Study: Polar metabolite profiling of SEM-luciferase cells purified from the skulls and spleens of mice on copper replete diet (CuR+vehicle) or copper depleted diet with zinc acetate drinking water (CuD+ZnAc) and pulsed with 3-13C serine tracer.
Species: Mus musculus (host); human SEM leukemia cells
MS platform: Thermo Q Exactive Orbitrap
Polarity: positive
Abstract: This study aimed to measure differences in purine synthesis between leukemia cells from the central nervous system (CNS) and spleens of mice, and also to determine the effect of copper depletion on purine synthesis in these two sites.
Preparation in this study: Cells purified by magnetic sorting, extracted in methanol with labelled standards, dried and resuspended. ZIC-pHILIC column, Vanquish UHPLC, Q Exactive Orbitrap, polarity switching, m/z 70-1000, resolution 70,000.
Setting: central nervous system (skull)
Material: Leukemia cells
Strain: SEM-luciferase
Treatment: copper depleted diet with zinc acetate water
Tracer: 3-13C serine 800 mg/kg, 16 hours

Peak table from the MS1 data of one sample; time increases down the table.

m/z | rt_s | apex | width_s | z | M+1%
311.257 | 7 | 1.2e5 | 6 | - | -
184.132 | 10 | 1.1e5 | 92 | - | -
98.071 | 15 | 1.1e6 | 7 | - | -
274.902 | 15 | 2.2e5 | 84 | - | -
275.223 | 15 | 1.4e5 | 33 | - | -
99.091 | 15 | 1.2e5 | 54 | - | -
179.034 | 15 | 1.1e5 | 14 | - | -
302.221 | 16 | 1.3e5 | 9 | - | -
102.091 | 16 | 1.1e5 | 25 | - | -
296.247 | 16 | 1.1e5 | 13 | - | -
149.081 | 20 | 1.8e5 | 14 | - | -
139.086 | 20 | 1.1e5 | 8 | - | -
114.066 | 20 | 1.1e5 | 7 | - | -
168.065 | 23 | 1.1e5 | 46 | - | -
103.086 | 24 | 3.9e5 | 7 | - | -
238.175 | 24 | 1.2e5 | 54 | - | -
85.076 | 26 | 9.6e5 | 6 | - | -
98.071 | 26 | 9.2e5 | 5 | - | -
443.395 | 26 | 1.1e5 | 8 | - | -
234.913 | 27 | 3.0e5 | 92 | - | -
313.273 | 27 | 1.7e5 | 32 | - | -
183.137 | 29 | 1.1e5 | 43 | - | -
504.330 | 30 | 1.7e5 | 44 | - | -
198.112 | 30 | 1.3e5 | 8 | - | -
278.238 | 35 | 3.0e5 | 53 | - | -
138.102 | 35 | 1.5e5 | 25 | - | -
746.533 | 35 | 1.3e5 | 44 | - | -
473.314 | 36 | 1.3e5 | 51 | - | -
326.994 | 36 | 1.2e5 | 77 | - | -
162.091 | 36 | 1.1e5 | 14 | - | -
137.082 | 37 | 4.7e5 | 8 | - | -
179.092 | 37 | 2.5e5 | 14 | - | -
232.114 | 37 | 1.7e5 | 11 | - | -
150.102 | 37 | 1.7e5 | 12 | - | -
220.116 | 37 | 1.6e5 | 11 | - | -
193.108 | 37 | 1.6e5 | 12 | - | -
170.092 | 37 | 1.6e5 | 6 | - | -
156.076 | 37 | 1.4e5 | 18 | - | -
202.107 | 37 | 1.4e5 | 8 | - | -
299.150 | 37 | 1.3e5 | 34 | - | -
89.071 | 37 | 1.2e5 | 11 | - | -
165.076 | 37 | 1.2e5 | 8 | - | -
155.081 | 37 | 1.2e5 | 26 | - | -
277.190 | 37 | 1.1e5 | 21 | - | -
190.107 | 37 | 1.1e5 | 12 | - | -
502.213 | 38 | 1.2e5 | 15 | - | -
164.143 | 40 | 1.1e5 | 30 | - | -
166.064 | 41 | 1.1e5 | 13 | - | -
198.000 | 43 | 1.2e5 | 23 | - | -
439.357 | 43 | 1.1e5 | 8 | - | -
274.157 | 43 | 1.1e5 | 9 | - | -
103.086 | 45 | 2.9e5 | 9 | - | -
296.247 | 47 | 1.2e5 | 60 | - | -
411.336 | 48 | 1.2e5 | 43 | - | -
210.195 | 48 | 1.2e5 | 16 | - | -
195.185 | 48 | 1.1e5 | 29 | - | -
814.431 | 48 | 1.1e5 | 9 | - | -
277.190 | 56 | 1.2e5 | 41 | - | -
382.323 | 56 | 1.1e5 | 7 | - | -
517.322 | 57 | 1.4e5 | 7 | - | -
115.050 | 57 | 1.2e5 | 26 | - | -
522.218 | 57 | 1.1e5 | 49 | - | -
328.991 | 57 | 1.1e5 | 30 | - | -
452.369 | 57 | 1.1e5 | 48 | - | -
125.090 | 59 | 4.2e5 | 12 | - | -
213.158 | 59 | 1.1e5 | 29 | - | -
269.203 | 61 | 1.1e5 | 35 | - | -
71.939 | 63 | 1.3e6 | 50 | - | -
168.945 | 63 | 2.2e5 | 90 | - | -
128.118 | 63 | 2.2e5 | 8 | - | -
432.255 | 63 | 1.2e5 | 60 | - | -
421.313 | 63 | 1.2e5 | 76 | - | -
556.408 | 63 | 1.1e5 | 67 | - | -
137.082 | 64 | 6.9e5 | 5 | - | -
154.097 | 64 | 5.6e5 | 5 | - | -
163.097 | 64 | 4.4e5 | 5 | - | -
179.092 | 64 | 4.4e5 | 5 | - | -
151.097 | 64 | 4.2e5 | 6 | - | -
193.108 | 64 | 4.0e5 | 7 | - | -
113.070 | 64 | 3.6e5 | 6 | - | -
155.092 | 64 | 2.9e5 | 5 | - | -
150.102 | 64 | 2.3e5 | 13 | - | -
156.076 | 64 | 2.2e5 | 19 | - | -
165.076 | 64 | 2.1e5 | 6 | - | -
354.211 | 64 | 1.5e5 | 55 | - | -
295.142 | 64 | 1.4e5 | 67 | - | -
153.113 | 64 | 1.2e5 | 8 | - | -
439.357 | 64 | 1.2e5 | 16 | - | -
137.096 | 64 | 1.1e5 | 30 | - | -
527.401 | 66 | 1.1e5 | 41 | - | -
200.127 | 68 | 1.2e5 | 49 | - | -
102.091 | 69 | 1.1e5 | 49 | - | -
374.344 | 69 | 1.1e5 | 21 | - | -
240.176 | 69 | 1.1e5 | 11 | - | -
71.939 | 71 | 1.3e6 | 15 | - | -
164.143 | 71 | 1.3e5 | 27 | - | -
243.201 | 73 | 1.2e5 | 63 | - | -
282.270 | 73 | 1.1e5 | 40 | - | -
112.086 | 75 | 1.2e6 | 6 | - | -
126.102 | 75 | 4.8e5 | 6 | - | -
